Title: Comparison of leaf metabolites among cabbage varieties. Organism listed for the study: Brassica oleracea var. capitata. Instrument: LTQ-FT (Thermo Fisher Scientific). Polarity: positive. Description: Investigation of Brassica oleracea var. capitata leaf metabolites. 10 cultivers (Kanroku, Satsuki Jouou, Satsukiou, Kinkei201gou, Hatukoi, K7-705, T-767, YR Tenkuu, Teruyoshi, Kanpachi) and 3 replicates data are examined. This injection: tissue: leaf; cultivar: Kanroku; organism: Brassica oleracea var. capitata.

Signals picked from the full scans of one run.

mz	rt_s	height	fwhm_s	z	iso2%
235.180	1185	2.9e5	39	-	-
236.184	1191	6.4e4	38	-	-
236.184	1202	5.8e4	15	-	-
379.038	1204	6.1e4	99	-	-
444.201	1211	5.3e4	11	-	-
341.132	1223	5.0e4	11	1	-
235.180	1227	3.0e5	33	1	-
341.134	1227	1.2e5	8	1	-
235.176	1227	5.3e4	65	-	-
251.085	1229	1.3e5	9	-	-
469.353	1231	5.1e4	17	-	-
235.180	1244	3.2e5	21	-	-
418.023	1246	9.9e4	6	-	-
469.353	1248	5.2e4	18	-	-
380.032	1256	1.3e5	106	-	-
235.180	1258	3.1e5	12	1	-
437.149	1260	2.2e5	8	1	-
839.261	1265	1.7e5	9	1	-
1080.356	1265	8.4e4	9	-	-
869.271	1267	7.3e4	9	1	-
202.089	1267	5.5e4	9	-	-
202.089	1271	8.4e4	9	-	-
469.353	1273	5.5e4	30	-	-
235.180	1274	3.2e5	80	1	-
377.041	1276	8.1e4	127	-	-
236.184	1285	6.7e4	20	-	-
236.184	1292	6.3e4	9	-	-
348.166	1299	7.5e4	8	-	-
236.184	1306	7.0e4	84	-	-
469.353	1306	5.7e4	29	-	-
236.184	1341	6.0e4	19	-	-
379.038	1345	6.8e4	88	-	-
380.032	1356	1.4e5	63	-	-
469.353	1356	5.5e4	59	-	-
496.131	1364	3.8e5	10	1	-
307.100	1373	5.4e4	9	-	-
323.123	1376	5.9e5	14	1	-
628.213	1376	3.2e5	11	1	-
611.187	1376	1.8e5	11	1	-
323.121	1376	1.2e5	12	1	-
306.091	1376	8.8e4	11	1	-
323.117	1376	8.5e4	14	1	-
306.097	1379	5.8e5	11	1	-
914.371	1379	1.2e5	14	1	13
306.095	1379	1.0e5	14	-	-
394.113	1380	8.0e4	11	1	-
411.139	1380	7.7e4	8	-	-
380.032	1390	1.3e5	18	-	-
531.180	1397	7.1e4	10	-	-
531.170	1398	9.9e5	10	1	3
772.266	1398	4.3e5	10	1	11
531.152	1398	1.2e5	10	1	-
772.227	1398	8.1e4	11	1	-
772.250	1398	7.1e4	11	1	-
236.184	1398	5.8e4	11	-	-
408.071	1400	6.2e4	10	-	-
391.045	1402	1.9e5	10	1	10
353.134	1402	8.4e4	11	-	-
236.184	1402	7.2e4	27	-	-
336.107	1404	8.9e4	9	-	-
235.180	1417	3.4e5	72	-	-
475.181	1417	5.2e4	7	-	-
501.160	1419	1.6e5	9	1	-
742.255	1419	9.5e4	11	1	-
236.184	1432	7.8e4	36	-	-
531.170	1444	5.8e4	11	-	-
235.180	1451	3.3e5	29	-	-
236.184	1457	7.0e4	20	-	-
810.398	1469	6.0e4	717	-	-
457.290	1473	8.7e4	11	1	-
236.184	1478	6.7e4	22	-	-
236.184	1486	6.8e4	22	-	-
469.353	1488	6.0e4	107	-	-
469.353	1502	6.2e4	11	-	-
235.180	1511	3.5e5	65	1	-
737.214	1511	5.7e4	8	-	-
737.228	1513	6.8e5	10	1	10
978.322	1513	2.0e5	13	1	16
737.193	1513	1.0e5	10	1	9
235.180	1524	3.5e5	13	-	-
619.276	1524	1.2e5	10	1	-
707.218	1533	1.9e5	11	1	-
948.313	1533	6.8e4	11	1	-
737.228	1537	5.1e4	20	-	-
459.306	1539	5.1e4	9	-	-
236.184	1564	7.3e4	40	-	-
469.353	1568	6.0e4	66	-	-
235.176	1575	6.2e4	81	-	-
380.032	1590	1.6e5	259	-	-
235.180	1592	3.7e5	79	-	-
469.353	1597	5.6e4	28	-	-
737.228	1601	6.6e4	10	-	-
469.353	1605	6.0e4	66	-	-
235.180	1616	3.6e5	22	1	-
236.184	1630	7.4e4	13	1	-
235.180	1641	3.5e5	17	1	-
236.184	1654	7.0e4	8	-	-
810.917	1656	2.1e5	1806	-	-
811.418	1665	9.6e4	1645	-	-
469.353	1672	5.0e4	11	-	-
235.180	1675	3.7e5	18	1	-
469.353	1681	5.8e4	31	-	-
235.180	1705	3.8e5	18	-	-
469.353	1713	5.8e4	13	-	-
235.180	1720	3.7e5	30	-	-
380.032	1734	1.5e5	78	-	-
236.184	1734	8.1e4	47	-	-
236.184	1754	7.8e4	36	-	-
469.353	1769	5.7e4	100	-	-
609.269	1771	6.1e4	817	-	-
235.180	1773	3.9e5	24	-	-
236.184	1782	9.2e4	19	-	-
377.041	1784	1.0e5	660	-	-
235.180	1794	3.9e5	17	-	-
235.176	1794	6.3e4	15	-	-
378.039	1796	5.2e4	120	-	-
236.184	1804	8.4e4	42	-	-
380.032	1807	1.6e5	48	1	-
379.038	1807	7.9e4	409	-	-
379.038	1826	8.1e4	124	-	-
235.180	1832	3.9e5	55	-	-
469.353	1840	6.3e4	22	-	-
376.042	1842	5.0e4	192	-	-
236.184	1849	8.3e4	46	-	-
810.373	1851	5.1e4	1447	-	-
469.353	1853	6.2e4	48	-	-
810.415	1870	2.4e5	1804	-	-
540.612	1873	9.6e4	507	-	-
236.184	1878	7.3e4	11	-	-
609.256	1880	8.7e4	1557	-	-
376.034	1882	1.2e5	1356	-	-
236.184	1882	8.4e4	28	-	-
235.180	1892	4.0e5	35	-	-
236.184	1902	7.9e4	21	-	-
236.184	1909	8.4e4	20	-	-
469.353	1911	7.2e4	41	1	-
468.237	1913	5.2e4	8	-	-
235.180	1931	4.0e5	35	1	-
469.353	1968	8.1e4	87	-	-
266.232	1970	5.0e4	54	-	-
235.180	1981	4.1e5	31	-	-
378.039	1985	5.2e4	192	-	-
316.284	1995	5.4e4	8	-	-
235.180	1997	4.1e5	15	1	-
726.359	2018	1.3e5	298	1	-
316.284	2020	2.0e5	9	-	-
236.184	2029	8.5e4	38	-	-
469.353	2031	7.2e4	19	-	-
810.899	2039	5.4e4	465	-	-
235.180	2044	4.3e5	48	-	-
376.042	2044	5.0e4	109	-	-
1118.721	2054	2.2e5	812	1	-
377.041	2064	1.1e5	159	-	-
611.287	2074	5.0e4	1684	-	-
235.180	2092	4.2e5	34	-	-
318.300	2092	2.3e5	9	1	-
228.196	2096	5.1e4	15	-	-
380.032	2098	1.7e5	274	-	-
235.180	2106	4.1e5	13	-	-
235.180	2129	4.6e5	21	-	-
235.180	2140	4.5e5	11	1	-
379.038	2140	8.8e4	226	-	-
378.040	2142	5.2e4	15	-	-
1120.727	2150	5.8e4	811	-	-
677.374	2157	6.2e4	10	1	-
376.042	2157	5.3e4	42	-	-
235.180	2161	4.3e5	34	-	-
380.032	2161	1.8e5	61	-	-
379.038	2169	8.5e4	25	-	-
236.184	2171	9.6e4	51	-	-
404.206	2188	4.1e5	8	-	-
379.038	2188	7.8e4	7	-	-
249.206	2188	7.5e4	20	-	-
387.177	2188	5.3e4	16	-	-
387.180	2189	4.1e5	10	1	-
266.232	2189	2.2e5	21	1	-
790.380	2189	1.7e5	9	1	-
762.211	2189	1.1e5	12	1	65
995.453	2189	1.1e5	10	1	-
621.353	2189	5.9e4	12	1	-
504.259	2193	1.1e5	17	1	-
639.259	2194	1.1e5	10	1	-
253.081	2196	5.6e5	6	-	-
476.277	2196	5.1e4	11	-	-
726.359	2197	1.7e5	232	1	-
376.038	2199	7.1e5	1317	-	-
378.035	2199	5.9e5	1098	1	30
253.085	2201	7.0e6	7	1	1
505.164	2201	1.5e6	10	1	5
253.082	2201	1.2e6	15	1	4
254.085	2201	1.5e5	15	1	-
294.112	2201	8.2e4	8	-	-
861.359	2201	5.9e4	17	1	-
253.089	2202	2.3e5	13	-	-
1102.699	2204	1.1e5	1791	-	-
235.180	2211	4.4e5	10	-	-
609.270	2214	5.0e4	222	-	-
236.184	2216	1.1e5	37	-	-
469.353	2216	6.6e4	52	-	-
266.232	2216	5.5e4	19	-	-
